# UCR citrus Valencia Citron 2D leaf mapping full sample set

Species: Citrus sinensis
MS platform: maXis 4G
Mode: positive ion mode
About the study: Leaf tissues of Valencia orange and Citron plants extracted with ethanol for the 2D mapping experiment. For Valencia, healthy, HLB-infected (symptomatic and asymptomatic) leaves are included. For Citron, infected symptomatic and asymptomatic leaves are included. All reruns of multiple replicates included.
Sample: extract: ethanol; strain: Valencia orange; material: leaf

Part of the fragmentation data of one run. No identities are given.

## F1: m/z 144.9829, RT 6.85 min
#ProductMz Relative
121.9660 1.00
144.9831 0.58
131.9630 0.11
122.0911 0.04
85.0364 0.04

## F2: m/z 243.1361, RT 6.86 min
#ProductMz Relative
243.1362 1.00
177.9542 0.23
174.0604 0.16
122.0598 0.14
238.0427 0.14
189.0489 0.13
162.0050 0.13
190.8667 0.12
203.1407 0.12
232.0311 0.12
136.9540 0.11
204.8806 0.11
146.0600 0.11
200.9709 0.11
141.9513 0.10
212.9659 0.10
176.9429 0.10
219.0138 0.10
224.8856 0.10
97.9827 0.09
216.9167 0.09
195.9603 0.09

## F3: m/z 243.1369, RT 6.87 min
#ProductMz Relative
243.1367 1.00
195.9698 0.11
209.0616 0.10
182.0945 0.09
209.9499 0.09
217.1056 0.09
155.9747 0.08
215.0627 0.08
225.0696 0.08
235.9361 0.07
175.0460 0.07
122.0248 0.07
131.9773 0.07
231.8685 0.07
161.9934 0.06
203.1759 0.06
212.0110 0.06
214.8919 0.06
215.0222 0.06
170.9751 0.06
179.0347 0.06
196.1918 0.06

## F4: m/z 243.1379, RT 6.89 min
#ProductMz Relative
243.1378 1.00
212.1607 0.15
84.9623 0.15
219.9998 0.14
218.9772 0.14
167.0567 0.13
200.9806 0.13
238.9531 0.12
159.9484 0.11
192.0275 0.11
233.9477 0.11
129.0261 0.11
161.1342 0.11
178.9974 0.10
184.0158 0.10
113.9642 0.09
205.0113 0.09
221.9547 0.09
183.9752 0.08
201.9890 0.08
176.9704 0.08
213.8828 0.08

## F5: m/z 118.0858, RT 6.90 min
#ProductMz Relative
118.0864 1.00
98.9797 0.09

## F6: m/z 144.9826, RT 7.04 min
#ProductMz Relative
121.9659 1.00
144.9843 0.66
131.9617 0.28
123.9638 0.09
84.9605 0.05
103.0533 0.05
122.9687 0.04

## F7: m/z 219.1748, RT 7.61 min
#ProductMz Relative
219.1769 1.00
190.9805 0.18
194.9841 0.12
179.9876 0.11
181.0277 0.10
214.9945 0.10
151.0197 0.09
159.9252 0.09
185.9955 0.09
191.0088 0.09
212.1351 0.09
179.9374 0.09
207.0257 0.09
153.9398 0.08
171.0495 0.08
216.9396 0.08
159.9752 0.08
209.0231 0.07
183.9702 0.07
177.0174 0.07
186.9263 0.07
119.0838 0.06

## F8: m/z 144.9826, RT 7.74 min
#ProductMz Relative
121.9666 1.00
144.9810 0.81
131.9618 0.57
123.9654 0.23
133.9563 0.05

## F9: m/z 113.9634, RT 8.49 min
#ProductMz Relative
113.9644 1.00
90.9998 0.69
91.9988 0.55
101.0079 0.39
89.9300 0.32
91.1089 0.25

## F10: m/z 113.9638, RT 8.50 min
#ProductMz Relative
113.9626 1.00
90.9993 0.82
81.9959 0.68
90.9478 0.59
91.9975 0.50
101.0029 0.34
100.9437 0.30

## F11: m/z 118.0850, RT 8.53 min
#ProductMz Relative
118.0846 1.00
80.9274 0.12
96.0089 0.12
98.9389 0.05

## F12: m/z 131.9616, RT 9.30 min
#ProductMz Relative
121.9658 1.00
131.9626 0.10
98.9373 0.09
109.9377 0.09
97.9890 0.06
123.9514 0.05

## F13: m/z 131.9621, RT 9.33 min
#ProductMz Relative
121.9665 1.00
131.9649 0.14
90.9323 0.10
113.9366 0.08
113.9615 0.08

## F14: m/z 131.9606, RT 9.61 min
#ProductMz Relative
121.9667 1.00
107.9415 0.11
123.9660 0.11
117.0402 0.09
130.0331 0.08
117.9353 0.08
119.9355 0.07
113.9657 0.05
89.9386 0.04

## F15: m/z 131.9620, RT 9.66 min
#ProductMz Relative
121.9663 1.00
131.9607 0.35
123.9656 0.18
103.9490 0.10
119.9333 0.07
107.9451 0.07
122.9628 0.04

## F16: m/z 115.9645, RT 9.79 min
#ProductMz Relative
91.9990 1.00
92.9967 0.59
101.0044 0.43
115.9626 0.31
104.0051 0.24
102.0143 0.20
74.9840 0.15
83.9946 0.15
95.0008 0.13
74.9394 0.12
92.9522 0.10

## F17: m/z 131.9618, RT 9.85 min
#ProductMz Relative
121.9659 1.00
131.9598 0.15
107.9427 0.10
103.9475 0.08
122.0060 0.05

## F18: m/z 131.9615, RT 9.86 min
#ProductMz Relative
121.9644 1.00
123.9516 0.09
122.9690 0.08
123.9836 0.07
109.9393 0.06
80.9388 0.05

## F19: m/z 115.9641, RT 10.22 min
#ProductMz Relative
92.9988 1.00
115.9652 0.74
92.0008 0.40
104.0086 0.40
74.9329 0.34
92.9526 0.29
82.9958 0.22
98.0567 0.22
83.9942 0.21
95.0053 0.18
93.0656 0.11

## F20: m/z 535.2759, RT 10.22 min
#ProductMz Relative
535.2747 1.00
447.2302 0.22
462.2363 0.08
507.2824 0.06
375.1612 0.05
435.2635 0.04
461.2453 0.04
332.1156 0.04
418.1718 0.04
434.2346 0.04
508.2975 0.04
419.2289 0.04
405.2055 0.04
478.2401 0.03
433.2039 0.03
506.2342 0.03
406.2013 0.03
433.2321 0.03
436.2540 0.03
357.0439 0.03
432.1947 0.03
405.3316 0.03

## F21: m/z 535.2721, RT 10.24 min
#ProductMz Relative
535.2731 1.00
447.2138 0.05
405.2047 0.04
507.2676 0.03
435.2611 0.03
417.2032 0.03
461.2300 0.02
421.2374 0.02
448.2143 0.02
506.2272 0.02
478.2337 0.02
276.8982 0.02
334.1253 0.02
406.2134 0.02
477.2320 0.02
434.2567 0.02
511.9789 0.02
348.1510 0.02
182.1026 0.02
390.1887 0.02
419.2267 0.02
509.2851 0.02

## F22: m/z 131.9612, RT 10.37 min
#ProductMz Relative
121.9657 1.00
131.9628 0.23
109.0273 0.07
103.9475 0.06
100.9379 0.05

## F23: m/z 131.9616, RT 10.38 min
#ProductMz Relative
121.9663 1.00
131.9624 0.24
123.9598 0.07
122.9679 0.04

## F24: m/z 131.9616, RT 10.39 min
#ProductMz Relative
121.9659 1.00
131.9623 0.13
123.9687 0.07

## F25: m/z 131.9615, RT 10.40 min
#ProductMz Relative
121.9659 1.00
123.9681 0.11
107.9416 0.06

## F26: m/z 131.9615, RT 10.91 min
#ProductMz Relative
121.9650 1.00
131.9621 0.22
88.0024 0.12
123.9694 0.11
122.9636 0.09
107.9370 0.05

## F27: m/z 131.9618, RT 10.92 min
#ProductMz Relative
121.9660 1.00
131.9630 0.14

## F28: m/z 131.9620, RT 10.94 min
#ProductMz Relative
121.9654 1.00
131.9629 0.46
123.9758 0.07
86.0877 0.05
116.9336 0.05
103.9485 0.05

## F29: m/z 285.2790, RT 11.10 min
#ProductMz Relative
285.2811 1.00
279.9025 0.11
82.9916 0.10
194.0858 0.09
200.0908 0.09
210.1894 0.09
238.8816 0.09
264.0718 0.09
263.1090 0.09
121.0023 0.08
205.1836 0.08
173.1521 0.07
117.0903 0.07
174.1410 0.07
103.0758 0.06
212.8494 0.05
258.8557 0.05
261.9185 0.05
146.0571 0.04
283.2798 0.04
230.2157 0.04

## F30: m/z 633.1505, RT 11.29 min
#ProductMz Relative
633.1526 1.00
373.1092 0.08
357.0695 0.05
453.1257 0.03
468.8395 0.03
230.9801 0.03
286.0126 0.03
314.2773 0.03
457.2140 0.03
478.1031 0.03
617.5416 0.03
265.9283 0.02
371.1044 0.02
448.1248 0.02
355.0676 0.02
208.9965 0.02
223.0610 0.02
398.7874 0.02
447.1162 0.02
618.0987 0.02
631.1866 0.02
351.0534 0.02

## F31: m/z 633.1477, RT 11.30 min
#ProductMz Relative
633.1517 1.00
373.0997 0.05
372.1094 0.04
226.0572 0.03
286.0028 0.03
301.0563 0.03
266.0217 0.03
140.0701 0.03
374.1003 0.03
269.9976 0.02
541.1578 0.02
123.9541 0.02
225.0691 0.02
331.1136 0.02
356.0738 0.02
562.7431 0.02
360.0259 0.02
429.6849 0.02
357.0687 0.02
299.0685 0.02
355.0826 0.02
268.0007 0.02

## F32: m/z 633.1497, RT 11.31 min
#ProductMz Relative
633.1494 1.00
618.3348 0.14
258.8036 0.13
153.1311 0.12
357.0441 0.12
583.8855 0.10
431.0811 0.09
372.1001 0.09
184.8880 0.09
224.0766 0.08
215.9913 0.07
615.6073 0.07
548.7621 0.07
348.2256 0.07
377.0663 0.07
401.0259 0.07
594.8381 0.07
289.0736 0.06
486.9352 0.06
454.8023 0.04

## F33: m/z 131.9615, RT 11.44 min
#ProductMz Relative
121.9667 1.00
131.9591 0.28
123.9614 0.06
97.0087 0.04

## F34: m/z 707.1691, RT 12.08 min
#ProductMz Relative
707.1693 1.00
224.0683 0.08
268.9957 0.06
360.1900 0.06
87.0459 0.06
691.2221 0.06
431.0774 0.05
301.0532 0.05
121.1028 0.05
287.0084 0.05
636.1810 0.05
211.0944 0.05
225.0445 0.04
195.0128 0.04
226.0393 0.04
578.1136 0.04
297.0828 0.04
249.7933 0.04
451.7679 0.04
266.9915 0.04
355.0775 0.04
601.3558 0.04

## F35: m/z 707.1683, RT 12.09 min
#ProductMz Relative
707.1631 1.00
361.0234 0.12
169.0590 0.11
216.0034 0.11
161.1029 0.10
432.0833 0.10
184.8862 0.08
704.6086 0.08
375.0935 0.08
311.1428 0.07
702.6348 0.07
410.7771 0.06
421.8261 0.06
586.4607 0.05
508.4023 0.05
332.7848 0.04
362.0123 0.04
692.1332 0.04

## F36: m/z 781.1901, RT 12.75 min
#ProductMz Relative
781.1904 1.00
372.1026 0.08
371.1072 0.05
237.9818 0.04
299.0671 0.04
446.1292 0.04
779.4968 0.04
301.0513 0.03
360.0152 0.03
359.0405 0.03
445.1175 0.03
429.0851 0.03
447.1208 0.03
455.1676 0.03
355.0719 0.02
223.0798 0.02
341.3392 0.02
415.2119 0.02
140.0702 0.02
656.5566 0.02
297.0845 0.02
356.0911 0.02

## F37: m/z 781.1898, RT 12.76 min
#ProductMz Relative
781.1888 1.00
373.0976 0.07
371.1087 0.06
356.0698 0.04
225.0356 0.04
357.0688 0.04
355.0667 0.04
372.1092 0.04
505.0958 0.03
287.0139 0.03
779.4970 0.03
297.0862 0.02
300.0624 0.02
448.1190 0.02
358.0654 0.02
261.0679 0.02
651.4594 0.02
418.0385 0.02
391.8083 0.02
430.0688 0.02
737.6522 0.02
299.0510 0.02

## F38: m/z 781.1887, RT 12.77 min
#ProductMz Relative
781.1862 1.00
371.0992 0.11
167.0580 0.11
779.5083 0.10
355.0756 0.09
300.0663 0.09
147.0651 0.08
189.0073 0.08
221.0708 0.08
325.9875 0.08
353.1918 0.08
623.6943 0.08
210.9247 0.08
430.0933 0.08
611.3773 0.07
301.0566 0.07
373.0949 0.07
142.9035 0.06
445.1364 0.06
319.0801 0.06
419.1808 0.06
446.1146 0.06

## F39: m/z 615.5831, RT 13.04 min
#ProductMz Relative
615.5848 1.00
124.0515 0.08
309.9812 0.07
215.9641 0.06
557.4935 0.06
613.5204 0.06
385.1201 0.06
474.2242 0.06
413.1854 0.05
188.1091 0.05
169.0882 0.05
215.9986 0.05
608.4249 0.05
609.4075 0.04
399.1933 0.04
200.0049 0.04
282.0687 0.04
121.0643 0.04
305.1326 0.04
177.0434 0.04
593.0528 0.04
301.0659 0.03

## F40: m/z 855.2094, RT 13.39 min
#ProductMz Relative
855.2071 1.00
371.0993 0.13
372.0924 0.12
356.0721 0.11
373.1010 0.10
447.1223 0.09
357.0704 0.09
299.0706 0.08
300.0634 0.08
224.0665 0.07
225.0455 0.07
355.0713 0.06
298.0848 0.05
281.0536 0.05
446.1201 0.05
223.0630 0.05
448.1241 0.05
297.0976 0.04
287.0141 0.04
429.0689 0.04
209.0117 0.04
359.0651 0.04

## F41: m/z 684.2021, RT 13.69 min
#ProductMz Relative
684.2050 1.00
429.0909 0.47
355.0722 0.45
430.0854 0.23
431.0869 0.22
359.0393 0.21
167.0548 0.17
360.0222 0.16
223.0625 0.13
299.0636 0.11
341.0174 0.11
221.0870 0.10
357.0664 0.10
225.0425 0.10
420.0001 0.08
432.0986 0.08
266.9960 0.08
268.9941 0.07
281.0482 0.07
285.0074 0.07
444.1645 0.07
429.3710 0.06

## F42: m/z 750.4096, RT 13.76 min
#ProductMz Relative
709.3806 1.00
710.3842 0.43
711.3837 0.43
712.3752 0.15
693.3543 0.09
331.1485 0.06

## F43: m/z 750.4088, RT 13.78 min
#ProductMz Relative
709.3818 1.00
711.3813 0.43
710.3848 0.38
712.3837 0.16
693.3464 0.08

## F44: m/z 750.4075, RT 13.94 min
#ProductMz Relative
709.3819 1.00
711.3757 0.43
710.3901 0.41
693.3531 0.12
712.3744 0.12
695.3582 0.11
219.0975 0.10
387.2084 0.09
331.1415 0.08
271.1262 0.07
471.1431 0.07
637.2914 0.06
709.2938 0.06
677.3218 0.05
451.1293 0.05
653.3160 0.05
713.3880 0.05
271.0974 0.05
577.3802 0.05
385.1876 0.04
401.1411 0.04

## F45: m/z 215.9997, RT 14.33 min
#ProductMz Relative
173.9878 1.00
87.9773 0.59
152.9638 0.11
176.9566 0.10
151.1504 0.09
165.0216 0.09
175.0832 0.09
90.9798 0.08
192.9934 0.08
215.9959 0.08
174.0139 0.06
161.9674 0.05

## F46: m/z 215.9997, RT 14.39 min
#ProductMz Relative
173.9891 1.00
215.9996 0.28
87.9769 0.27
80.9497 0.21
213.1431 0.13
193.0097 0.10
90.9839 0.09
170.1191 0.08
200.1173 0.08
178.1115 0.08
136.9902 0.07
199.2216 0.06
133.9259 0.04

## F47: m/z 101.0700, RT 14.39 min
#ProductMz Relative
101.0713 1.00
82.9479 0.11

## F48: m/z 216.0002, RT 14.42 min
#ProductMz Relative
173.9888 1.00
87.9747 0.71
215.9977 0.36
124.0876 0.24
80.9490 0.18
107.9639 0.13
195.9803 0.12
198.0371 0.12
108.0761 0.10
186.1049 0.09
170.0704 0.09
171.0933 0.08
192.0021 0.08
193.0009 0.08
88.9818 0.07
193.9950 0.07
133.0790 0.07
170.0862 0.07
90.9762 0.06
160.0462 0.06
133.9297 0.06
164.9827 0.06

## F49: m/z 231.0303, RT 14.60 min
#ProductMz Relative
171.9911 1.00
148.9748 0.38
173.9908 0.21
158.9739 0.18
150.9716 0.16
191.0281 0.14
189.9953 0.10
191.1383 0.06
231.0309 0.06
121.9689 0.06
208.0240 0.06
193.0296 0.05
104.9892 0.05
173.9718 0.05
192.0058 0.05
172.9940 0.05
213.1637 0.05
131.0531 0.04

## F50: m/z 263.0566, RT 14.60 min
#ProductMz Relative
181.0015 1.00
204.0178 0.93
144.9803 0.53
183.0008 0.44
121.9674 0.41
191.0001 0.40
146.9808 0.37
131.9602 0.34
263.0574 0.28
123.9626 0.22
192.9910 0.17
163.0037 0.11
221.9291 0.11
217.0740 0.11
206.0176 0.10
182.0088 0.09
206.0099 0.09
254.1073 0.09
202.0148 0.09
152.9880 0.08
180.0212 0.08
150.9757 0.08

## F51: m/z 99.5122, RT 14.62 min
#ProductMz Relative
97.0083 1.00
88.0038 0.42
98.0074 0.21
89.0019 0.15
78.9992 0.14

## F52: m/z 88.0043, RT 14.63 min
#ProductMz Relative
77.5002 1.00
80.0020 0.37
77.9993 0.36
88.0012 0.33

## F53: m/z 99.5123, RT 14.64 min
#ProductMz Relative
97.0091 1.00
88.0043 0.56
98.0066 0.36
89.0012 0.13
78.9992 0.08
83.9967 0.05

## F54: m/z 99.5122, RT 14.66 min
#ProductMz Relative
97.0092 1.00
88.0037 0.40
98.0073 0.30
89.0018 0.22
78.9993 0.11
92.9476 0.07
83.9953 0.05
79.9999 0.04
87.0057 0.04

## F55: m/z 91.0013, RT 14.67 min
#ProductMz Relative
88.0047 1.00
89.0007 0.16
78.9980 0.08
83.9972 0.06
79.0166 0.05

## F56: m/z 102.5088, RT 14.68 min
#ProductMz Relative
88.0235 1.00
79.0181 0.85
91.0011 0.75
91.9985 0.35
100.0068 0.35
97.0285 0.27
101.0020 0.20
81.9959 0.09
92.9597 0.09
98.0307 0.06
86.0194 0.06
99.0211 0.06
89.0401 0.05

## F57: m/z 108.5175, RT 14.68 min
#ProductMz Relative
87.0036 1.00
96.0093 0.33
77.9975 0.31
98.9491 0.15
99.9477 0.14
97.0113 0.11
106.0302 0.10
97.9990 0.10
95.0033 0.09
105.0130 0.09
86.0050 0.06

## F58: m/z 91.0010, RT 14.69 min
#ProductMz Relative
88.0041 1.00
89.0016 0.53
88.0232 0.44
87.0037 0.27
78.9987 0.21
83.9963 0.15
79.0176 0.08

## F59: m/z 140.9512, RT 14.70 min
#ProductMz Relative
140.9512 1.00
98.9748 0.18
118.9402 0.13
90.9448 0.05
98.8960 0.05
85.0761 0.04
139.0140 0.04
91.0002 0.04
117.0006 0.04
128.9528 0.03
134.9956 0.03
123.9522 0.03
131.9536 0.03
116.9773 0.03
118.0327 0.03
118.9621 0.03
131.9685 0.02
113.9612 0.02
100.8977 0.02

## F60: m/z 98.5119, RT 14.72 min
#ProductMz Relative
87.0041 1.00
96.0094 0.50
97.0096 0.27
86.0060 0.13
95.0096 0.06
88.0232 0.05
